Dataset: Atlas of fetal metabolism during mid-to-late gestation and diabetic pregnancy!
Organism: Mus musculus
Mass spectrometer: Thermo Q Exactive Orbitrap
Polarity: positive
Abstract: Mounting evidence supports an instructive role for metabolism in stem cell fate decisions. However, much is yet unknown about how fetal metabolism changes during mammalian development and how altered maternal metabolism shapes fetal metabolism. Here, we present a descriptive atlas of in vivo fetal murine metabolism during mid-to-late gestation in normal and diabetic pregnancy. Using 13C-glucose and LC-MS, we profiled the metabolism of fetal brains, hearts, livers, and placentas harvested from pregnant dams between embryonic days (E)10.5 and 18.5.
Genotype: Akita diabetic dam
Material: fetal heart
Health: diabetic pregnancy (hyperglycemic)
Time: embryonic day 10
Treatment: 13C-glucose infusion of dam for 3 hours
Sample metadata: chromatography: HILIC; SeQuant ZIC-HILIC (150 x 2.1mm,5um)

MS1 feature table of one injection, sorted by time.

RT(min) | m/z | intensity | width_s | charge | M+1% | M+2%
12.60 | 175.1090 | 5.5e4 | 24 | - | - | -
12.60 | 219.1089 | 4.6e4 | 27 | - | - | -
12.60 | 212.1308 | 4.2e4 | 37 | - | - | -
12.60 | 175.1521 | 3.7e4 | 37 | - | - | -
12.60 | 254.0926 | 3.1e4 | 24 | - | - | -
12.60 | 130.0978 | 2.5e4 | 31 | - | - | -
12.60 | 205.0862 | 1.7e4 | 381 | - | - | -
12.60 | 237.0813 | 1.5e4 | 24 | - | - | -
12.60 | 349.2307 | 1.3e4 | 14 | - | - | -
12.60 | 253.0965 | 1.2e4 | 24 | - | - | -
12.60 | 317.0603 | 1.2e4 | 17 | - | - | -
12.60 | 160.1334 | 1.1e4 | 401 | - | - | -
12.60 | 325.1436 | 1.1e4 | 407 | - | - | -
12.60 | 179.0908 | 1.1e4 | 27 | - | - | -
12.60 | 221.0174 | 1.0e4 | 66 | - | - | -
12.60 | 200.1840 | 9.4e3 | 223 | - | - | -
12.60 | 295.9731 | 8.7e3 | 116 | - | - | -
12.60 | 157.1226 | 8.7e3 | 344 | - | - | -
12.60 | 447.3470 | 8.3e3 | 86 | - | - | -
12.60 | 143.1069 | 8.3e3 | 378 | - | - | -
12.60 | 253.1802 | 8.1e3 | 381 | - | - | -
12.60 | 184.9663 | 8.0e3 | 98 | - | - | -
12.60 | 238.0920 | 7.8e3 | 59 | - | - | -
12.60 | 150.0269 | 7.6e3 | 62 | - | - | -
12.60 | 200.1648 | 7.5e3 | 52 | - | - | -
12.60 | 235.0984 | 7.4e3 | 17 | - | - | -
12.60 | 156.1387 | 7.0e3 | 34 | - | - | -
12.60 | 295.1193 | 7.0e3 | 20 | - | - | -
12.60 | 195.0654 | 6.7e3 | 256 | - | - | -
12.60 | 226.1801 | 6.4e3 | 148 | - | - | -
12.60 | 177.9577 | 6.3e3 | 124 | - | - | -
12.60 | 357.9734 | 6.2e3 | 63 | - | - | -
12.60 | 299.2583 | 6.1e3 | 141 | - | - | -
12.60 | 216.1600 | 6.0e3 | 196 | - | - | -
12.60 | 82.0145 | 5.2e3 | 77 | - | - | -
12.60 | 366.9172 | 5.2e3 | 49 | - | - | -
12.60 | 353.2074 | 5.1e3 | 20 | - | - | -
12.60 | 358.9123 | 4.5e3 | 52 | - | - | -
12.66 | 175.0942 | 1.6e5 | 24 | 1 | 8 | -
12.66 | 139.0181 | 1.5e5 | 365 | 1 | 5 | -
12.66 | 164.0671 | 1.4e5 | 273 | 1 | 5 | -
12.66 | 175.1464 | 1.0e5 | 27 | 1 | 12 | -
12.66 | 123.0407 | 8.6e4 | 287 | - | - | -
12.66 | 391.9608 | 1.7e4 | 134 | - | - | -
12.66 | 396.9163 | 1.6e4 | 138 | - | - | -
12.66 | 257.1496 | 1.5e4 | 38 | - | - | -
12.66 | 125.0383 | 1.2e4 | 273 | - | - | -
12.66 | 421.3221 | 8.7e3 | 205 | - | - | -
12.66 | 324.8988 | 7.8e3 | 113 | - | - | -
12.66 | 183.0982 | 7.3e3 | 267 | - | - | -
12.66 | 99.0559 | 6.2e3 | 197 | - | - | -
12.66 | 244.0337 | 6.1e3 | 58 | - | - | -
12.66 | 500.8899 | 6.0e3 | 46 | - | - | -
12.66 | 402.8759 | 5.9e3 | 138 | - | - | -
12.66 | 185.1174 | 5.7e3 | 180 | - | - | -
12.66 | 189.1481 | 5.4e3 | 24 | - | - | -
12.66 | 198.0975 | 5.3e3 | 38 | - | - | -
12.66 | 79.0144 | 5.2e3 | 71 | - | - | -
12.66 | 113.0715 | 4.9e3 | 127 | - | - | -
12.66 | 118.0730 | 4.9e3 | 84 | - | - | -
12.66 | 169.0862 | 4.8e3 | 138 | - | - | -
12.66 | 192.1599 | 4.6e3 | 81 | - | - | -
12.66 | 171.0890 | 4.4e3 | 74 | - | - | -
12.72 | 120.1023 | 7.1e3 | 159 | - | - | -
12.72 | 180.1021 | 6.9e3 | 69 | - | - | -
12.72 | 303.9578 | 6.4e3 | 92 | - | - | -
12.72 | 173.0813 | 6.0e3 | 170 | - | - | -
12.72 | 284.2949 | 5.1e3 | 73 | - | - | -
12.77 | 180.0447 | 4.4e4 | 351 | - | - | -
12.77 | 104.0824 | 2.1e4 | 31 | - | - | -
12.77 | 302.9171 | 1.0e4 | 105 | - | - | -
12.77 | 246.9222 | 8.0e3 | 116 | - | - | -
12.77 | 304.9916 | 7.7e3 | 113 | - | - | -
12.77 | 320.9276 | 7.5e3 | 120 | - | - | -
12.77 | 262.9439 | 6.9e3 | 100 | - | - | -
12.77 | 417.9572 | 5.9e3 | 46 | - | - | -
12.77 | 118.0999 | 5.0e3 | 66 | - | - | -
12.77 | 115.0759 | 4.4e3 | 170 | - | - | -
12.77 | 178.9865 | 4.4e3 | 142 | - | - | -
12.77 | 240.1710 | 4.4e3 | 85 | - | - | -
12.77 | 444.8943 | 4.2e3 | 35 | - | - | -
12.83 | 212.1277 | 4.3e4 | 38 | - | - | -
12.83 | 175.0971 | 2.5e4 | 24 | - | - | -
12.83 | 313.9834 | 1.5e4 | 145 | - | - | -
12.83 | 157.0288 | 1.4e4 | 365 | - | - | -
12.83 | 244.9331 | 1.3e4 | 186 | - | - | -
12.83 | 380.8944 | 7.5e3 | 106 | - | - | -
12.83 | 245.0248 | 6.3e3 | 95 | - | - | -
12.83 | 187.0966 | 5.7e3 | 193 | - | - | -
12.83 | 341.9423 | 5.2e3 | 89 | - | - | -
12.83 | 331.0024 | 4.8e3 | 74 | - | - | -
12.83 | 243.9367 | 4.2e3 | 82 | - | - | -
12.89 | 212.0594 | 3.8e4 | 28 | - | - | -
12.89 | 211.1170 | 2.0e4 | 24 | - | - | -
12.89 | 144.1133 | 1.2e4 | 25 | - | - | -
12.89 | 320.9692 | 1.1e4 | 134 | - | - | -
12.89 | 230.1750 | 5.7e3 | 156 | - | - | -
12.89 | 183.1020 | 4.6e3 | 114 | - | - | -
12.94 | 190.1321 | 2.1e4 | 21 | - | - | -
12.94 | 189.1260 | 9.6e3 | 21 | - | - | -
12.94 | 189.1233 | 6.9e3 | 102 | - | - | -
12.94 | 189.2051 | 6.6e3 | 18 | - | - | -
12.94 | 189.1280 | 6.3e3 | 14 | - | - | -
12.94 | 177.0550 | 4.7e3 | 156 | - | - | -
13.00 | 189.1082 | 8.5e3 | 21 | - | - | -
13.06 | 145.1086 | 1.7e4 | 28 | - | - | -
13.12 | 167.0474 | 6.8e3 | 152 | - | - | -
13.18 | 336.9152 | 6.5e3 | 18 | - | - | -
13.24 | 300.9287 | 6.4e3 | 95 | - | - | -
13.36 | 212.1257 | 2.1e4 | 18 | - | - | -
13.42 | 212.0631 | 3.5e4 | 54 | - | - | -
13.42 | 171.1381 | 8.7e3 | 200 | - | - | -
13.42 | 240.9252 | 4.7e3 | 139 | - | - | -
13.42 | 177.0861 | 4.6e3 | 146 | - | - | -
13.48 | 322.9104 | 1.5e4 | 173 | - | - | -
13.54 | 212.1301 | 3.6e4 | 54 | - | - | -
13.54 | 79.0297 | 4.9e3 | 60 | - | - | -
13.60 | 217.9504 | 2.5e4 | 169 | - | - | -
13.60 | 201.9731 | 1.5e4 | 159 | - | - | -
13.60 | 400.8876 | 1.3e4 | 99 | - | - | -
13.60 | 357.9191 | 4.3e3 | 50 | - | - | -
13.67 | 275.0912 | 1.3e4 | 173 | - | - | -
13.67 | 318.9386 | 9.5e3 | 151 | - | - | -
13.72 | 176.9618 | 8.9e3 | 162 | - | - | -
13.72 | 143.0487 | 7.0e3 | 187 | - | - | -
13.72 | 142.0521 | 5.5e3 | 153 | - | - | -
13.78 | 321.9136 | 5.9e3 | 149 | - | - | -
13.78 | 201.1127 | 5.2e3 | 153 | - | - | -
13.78 | 205.0046 | 5.0e3 | 121 | - | - | -
13.84 | 212.0111 | 2.2e4 | 93 | - | - | -
13.84 | 251.1601 | 6.0e3 | 107 | - | - | -
13.90 | 141.0511 | 4.3e4 | 204 | - | - | -
13.90 | 212.0817 | 1.4e4 | 116 | - | - | -
13.90 | 217.1799 | 4.0e3 | 156 | - | - | -
13.90 | 79.0405 | 4.0e3 | 61 | - | - | -
13.96 | 257.9330 | 2.2e5 | 25 | - | - | -
13.96 | 274.9595 | 7.0e4 | 29 | - | - | -
13.96 | 262.8884 | 6.7e4 | 29 | - | - | -
13.96 | 279.9149 | 3.7e4 | 29 | - | - | -
13.96 | 257.1534 | 3.5e4 | 117 | - | - | -
13.96 | 284.8703 | 3.3e4 | 29 | - | - | -
13.96 | 306.8522 | 9.3e3 | 32 | - | - | -
13.96 | 360.9062 | 8.0e3 | 29 | - | - | -
13.96 | 325.8969 | 7.7e3 | 25 | - | - | -
13.96 | 198.9436 | 7.5e3 | 173 | - | - | -
13.96 | 278.8623 | 6.9e3 | 21 | - | - | -
13.96 | 300.8442 | 6.7e3 | 21 | - | - | -
13.96 | 469.0207 | 6.0e3 | 18 | - | - | -
13.96 | 303.9031 | 4.9e3 | 95 | - | - | -
13.96 | 344.9287 | 4.6e3 | 18 | - | - | -
13.96 | 473.9767 | 4.5e3 | 18 | - | - | -
13.96 | 259.9376 | 4.1e3 | 14 | - | - | -
14.02 | 215.1578 | 4.1e3 | 114 | - | - | -
14.08 | 258.1199 | 8.5e4 | 39 | 1 | 12 | 4
14.08 | 284.1970 | 1.8e4 | 114 | - | - | -
14.14 | 337.8992 | 1.4e5 | 25 | - | - | -
14.14 | 354.9258 | 9.6e4 | 25 | - | - | -
14.14 | 359.8812 | 3.5e4 | 25 | - | - | -
14.14 | 342.8546 | 3.5e4 | 29 | - | - | -
14.14 | 364.8366 | 2.8e4 | 29 | - | - | -
14.14 | 400.8959 | 6.8e3 | 14 | - | - | -
14.14 | 416.8734 | 6.3e3 | 18 | - | - | -
14.14 | 102.0668 | 4.5e3 | 14 | - | - | -
14.14 | 399.8464 | 4.5e3 | 14 | - | - | -
14.14 | 138.0665 | 4.4e3 | 89 | - | - | -
14.20 | 386.8183 | 8.5e3 | 21 | - | - | -
14.20 | 405.8504 | 6.3e3 | 21 | - | - | -
14.20 | 377.9258 | 4.9e3 | 89 | - | - | -
14.20 | 199.9904 | 4.2e3 | 74 | - | - | -
14.26 | 212.1364 | 1.4e4 | 54 | - | - | -
14.26 | 212.0751 | 8.7e3 | 119 | - | - | -
14.26 | 280.9840 | 7.7e3 | 163 | - | - | -
14.26 | 212.0685 | 5.0e3 | 68 | - | - | -
14.26 | 462.8547 | 4.6e3 | 14 | - | - | -
14.26 | 253.9673 | 4.1e3 | 96 | - | - | -
14.32 | 242.9996 | 1.1e4 | 176 | - | - | -
14.32 | 432.8878 | 6.8e3 | 107 | - | - | -
14.32 | 123.0075 | 5.0e3 | 135 | - | - | -
14.32 | 355.9449 | 4.6e3 | 53 | - | - | -
14.38 | 212.1279 | 3.5e4 | 57 | - | - | -
14.38 | 212.1783 | 3.2e4 | 61 | - | - | -
14.38 | 197.0090 | 1.2e4 | 152 | - | - | -
14.38 | 256.9838 | 5.6e3 | 89 | - | - | -
14.38 | 171.1734 | 4.7e3 | 32 | - | - | -
14.44 | 163.0331 | 1.3e4 | 197 | - | - | -
14.44 | 274.0572 | 1.2e4 | 146 | - | - | -
14.44 | 370.9822 | 9.7e3 | 99 | - | - | -
14.44 | 373.9452 | 8.9e3 | 89 | - | - | -
14.44 | 212.0787 | 8.6e3 | 102 | - | - | -
14.44 | 453.9029 | 5.5e3 | 78 | - | - | -
14.44 | 311.9450 | 5.1e3 | 89 | - | - | -
14.44 | 379.8995 | 4.9e3 | 111 | - | - | -
14.44 | 277.0952 | 4.2e3 | 96 | - | - | -
14.44 | 150.0764 | 4.1e3 | 118 | - | - | -
14.50 | 291.0688 | 1.7e4 | 166 | - | - | -
14.50 | 346.9821 | 1.6e4 | 99 | - | - | -
14.50 | 274.9941 | 1.5e4 | 128 | - | - | -
14.50 | 375.9380 | 1.4e4 | 169 | - | - | -
14.50 | 158.9222 | 1.1e4 | 190 | - | - | -
14.50 | 233.9679 | 9.2e3 | 118 | - | - | -
